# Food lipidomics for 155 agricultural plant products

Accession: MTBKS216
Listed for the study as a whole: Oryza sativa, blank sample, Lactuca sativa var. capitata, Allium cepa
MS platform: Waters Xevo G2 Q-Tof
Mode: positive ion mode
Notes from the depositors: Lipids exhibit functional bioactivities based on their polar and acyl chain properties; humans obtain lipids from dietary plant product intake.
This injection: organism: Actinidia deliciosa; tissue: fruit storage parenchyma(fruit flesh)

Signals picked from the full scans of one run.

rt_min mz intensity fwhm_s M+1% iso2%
4.97 392.287 2.9e2 8 - -
4.97 688.590 2.3e2 4 - -
4.98 927.761 7.4e2 4 - -
4.98 780.527 4.9e2 4 - -
4.98 114.092 2.5e2 6 - -
4.98 695.465 2.4e2 13 - -
4.99 169.135 6.4e2 18 - -
4.99 427.386 2.9e2 6 - -
5.00 215.016 6.6e2 6 - -
5.00 190.961 6.4e2 5 - -
5.00 839.661 4.2e2 3 - -
5.01 759.590 4.6e2 8 - -
5.01 816.641 4.1e2 20 - -
5.02 190.956 7.0e2 15 - -
5.02 844.610 4.0e2 9 - -
5.02 775.596 2.7e2 4 - -
5.03 668.610 6.3e2 6 60 -
5.03 810.575 5.0e2 6 - -
5.03 833.694 2.8e2 6 - -
5.04 772.583 8.2e2 7 - -
5.04 922.715 7.1e2 7 - -
5.04 170.133 5.5e2 5 - -
5.04 856.673 3.8e2 6 - -
5.04 199.169 2.8e2 10 - -
5.04 155.116 2.7e2 6 - -
5.05 736.507 7.0e2 6 - -
5.05 622.537 5.9e2 7 - -
5.05 751.513 5.9e2 7 - -
5.05 811.597 3.5e2 6 - -
5.05 151.125 2.6e2 10 - -
5.05 263.237 2.3e2 8 - -
5.07 709.520 9.7e2 6 - -
5.07 812.623 9.1e2 5 - -
5.07 576.515 7.8e2 6 - -
5.07 593.516 6.4e2 8 36 -
5.07 695.480 4.5e2 6 - -
5.07 681.588 3.6e2 7 - -
5.07 648.557 3.4e2 6 - -
5.07 938.719 3.2e2 11 - -
5.07 654.593 2.4e2 8 - -
5.09 690.506 7.8e2 20 - -
5.09 825.640 7.5e2 7 22 -
5.09 923.715 5.5e2 9 - -
5.09 688.488 4.6e2 11 - -
5.09 717.519 4.1e2 11 - -
5.09 774.526 3.0e2 7 - -
5.09 826.666 2.4e2 9 - -
5.11 916.686 6.3e2 5 61 -
5.11 215.017 5.2e2 5 - -
5.11 938.697 2.6e2 9 - -
5.11 732.638 2.4e2 5 - -
5.12 169.138 6.9e2 7 - -
5.12 774.611 3.6e2 7 - -
5.13 761.577 7.3e2 13 - -
5.13 188.959 6.1e2 16 - -
5.13 810.608 4.9e2 9 - -
5.13 712.486 3.1e2 9 - -
5.14 693.585 6.9e2 6 - -
5.14 801.633 3.2e2 7 - -
5.14 692.510 3.2e2 4 - -
5.14 207.160 3.1e2 9 - -
5.14 301.218 2.7e2 9 - -
5.14 719.452 2.5e2 2 - -
5.15 780.551 9.0e2 10 - -
5.15 785.587 8.2e2 14 - -
5.15 623.613 7.0e2 5 - -
5.15 752.637 5.1e2 6 - -
5.15 652.632 2.4e2 3 - -
5.16 624.629 9.0e2 4 - -
5.16 692.589 7.5e2 4 - -
5.16 710.593 5.1e2 5 - -
5.16 693.614 5.1e2 4 - -
5.16 183.149 3.8e2 5 - -
5.16 567.589 3.3e2 5 - -
5.17 111.088 3.8e2 6 - -
5.17 1262.053 3.4e2 4 - -
5.17 663.565 3.1e2 4 - -
5.17 724.598 2.3e2 6 - -
5.17 790.609 7.1e2 6 - -
5.17 666.602 2.7e2 4 - -
5.18 758.566 9.7e2 10 - -
5.18 725.426 8.0e2 7 56 78
5.18 738.603 4.4e2 3 - -
5.19 758.594 5.4e2 5 - -
5.19 715.506 3.8e2 7 - -
5.20 149.025 6.4e2 15 - -
5.20 718.551 3.2e2 5 - -
5.20 812.700 3.0e2 4 - -
5.20 835.648 2.8e2 5 - -
5.20 753.646 2.7e2 12 - -
5.21 677.550 3.9e2 3 - -
5.21 1260.027 2.6e2 4 - -
5.22 912.694 7.6e2 5 - -
5.22 834.633 3.4e2 4 - -
5.23 759.576 4.3e2 7 - -
5.23 114.091 4.1e2 4 - -
5.23 940.721 2.3e2 4 - -
5.24 928.726 4.6e2 4 - -
5.24 744.548 2.3e2 6 - -
5.25 707.609 5.0e2 5 - -
5.25 1000.713 4.1e2 3 - -
5.25 893.544 3.7e2 5 - -
5.25 125.109 3.5e2 6 - -
5.25 167.034 2.9e2 7 - -
5.25 778.542 2.7e2 10 - -
5.25 799.590 2.6e2 4 - -
5.26 683.621 7.4e2 6 - -
5.26 341.303 5.8e2 4 - -
5.26 692.575 5.7e2 3 - -
5.26 727.428 5.6e2 4 - -
5.26 780.558 5.6e2 6 - -
5.26 865.501 3.3e2 4 - -
5.28 760.552 7.0e2 5 - -
5.28 847.709 5.6e2 4 - -
5.29 762.598 5.6e2 5 - -
5.29 665.589 5.2e2 5 - -
5.29 128.108 4.9e2 9 - -
5.29 392.275 4.6e2 6 - -
5.29 798.609 4.4e2 7 - -
5.29 118.087 2.8e2 8 - -
5.31 802.638 5.6e2 7 - -
5.31 790.627 4.1e2 4 - -
5.32 908.719 3.6e2 5 - -
5.32 851.686 3.4e2 4 - -
5.32 624.554 5.0e2 6 - -
5.32 924.731 3.9e2 5 - -
5.32 586.540 3.3e2 4 46 -
5.32 691.604 2.6e2 5 - -
5.33 188.960 7.2e2 13 - -
5.33 732.617 6.6e2 2 - -
5.33 705.621 5.6e2 4 - -
5.33 676.593 4.2e2 5 - -
5.33 759.565 3.9e2 3 - -
5.33 652.581 3.3e2 3 - -
5.33 149.022 6.4e2 8 - -
5.33 645.536 5.9e2 2 - -
5.33 871.714 3.5e2 2 - -
5.33 641.503 3.3e2 1 - -
5.33 903.733 3.1e2 3 - -
5.33 718.523 2.9e2 6 - -
5.33 139.126 2.3e2 5 - -
5.34 690.505 8.3e2 3 - -
5.34 714.503 6.0e2 3 - -
5.34 852.679 5.2e2 5 - -
5.34 667.533 5.1e2 2 - -
5.34 803.644 4.1e2 6 - -
5.34 703.602 2.9e2 2 - -
5.34 142.125 2.9e2 2 - -
5.34 882.635 2.6e2 2 - -
5.34 704.611 9.7e2 7 - -
5.34 762.616 4.3e2 3 - -
5.34 155.116 3.1e2 9 - -
5.34 569.532 3.0e2 2 - -
5.34 183.153 2.6e2 1 - -
5.35 758.578 6.8e2 3 - -
5.35 682.619 6.8e2 2 - -
5.35 170.132 6.2e2 2 - -
5.35 645.556 3.3e2 2 - -
5.35 697.483 2.4e2 2 - -
5.35 872.723 2.3e2 5 - -
5.35 909.734 2.2e2 5 - -
5.35 783.583 8.6e2 2 - -
5.35 147.928 8.1e2 3 - -
5.35 756.547 6.7e2 7 - -
5.35 215.019 5.6e2 3 - -
5.35 774.594 5.5e2 4 - -
5.35 705.635 3.5e2 3 - -
5.35 114.095 2.8e2 3 - -
5.36 625.572 9.6e2 4 - -
5.36 687.199 7.4e2 4 - -
5.36 906.669 4.2e2 1 - -
5.36 838.663 3.6e2 2 - -
5.36 695.452 3.0e2 2 - -
5.36 691.509 2.9e2 5 - -
5.36 111.087 2.7e2 3 - -
5.37 758.552 5.3e2 2 - -
5.37 761.581 4.9e2 6 - -
5.37 853.663 3.3e2 5 - -
5.37 626.602 3.3e2 3 - -
5.37 686.582 7.4e2 2 - -
5.37 392.285 4.0e2 3 - -
5.37 896.724 3.7e2 5 - -
5.37 717.527 3.3e2 12 - -
5.37 742.629 3.0e2 4 - -
5.38 215.014 6.5e2 7 - -
5.38 682.600 5.4e2 4 - -
5.38 692.522 3.9e2 7 - -
5.38 167.032 2.4e2 7 - -
5.38 814.641 8.4e2 3 71 -
5.38 785.585 5.7e2 5 - -
5.38 897.702 4.0e2 4 - -
5.38 814.690 3.6e2 4 - -
5.38 840.625 3.5e2 4 - -
5.38 151.121 3.2e2 6 - -
5.38 597.537 3.1e2 3 - -
5.39 618.506 8.4e2 4 - -
5.39 111.092 5.1e2 5 - -
5.39 668.583 5.1e2 4 - -
5.39 1212.047 4.5e2 4 115 -
5.39 757.555 2.4e2 3 - -
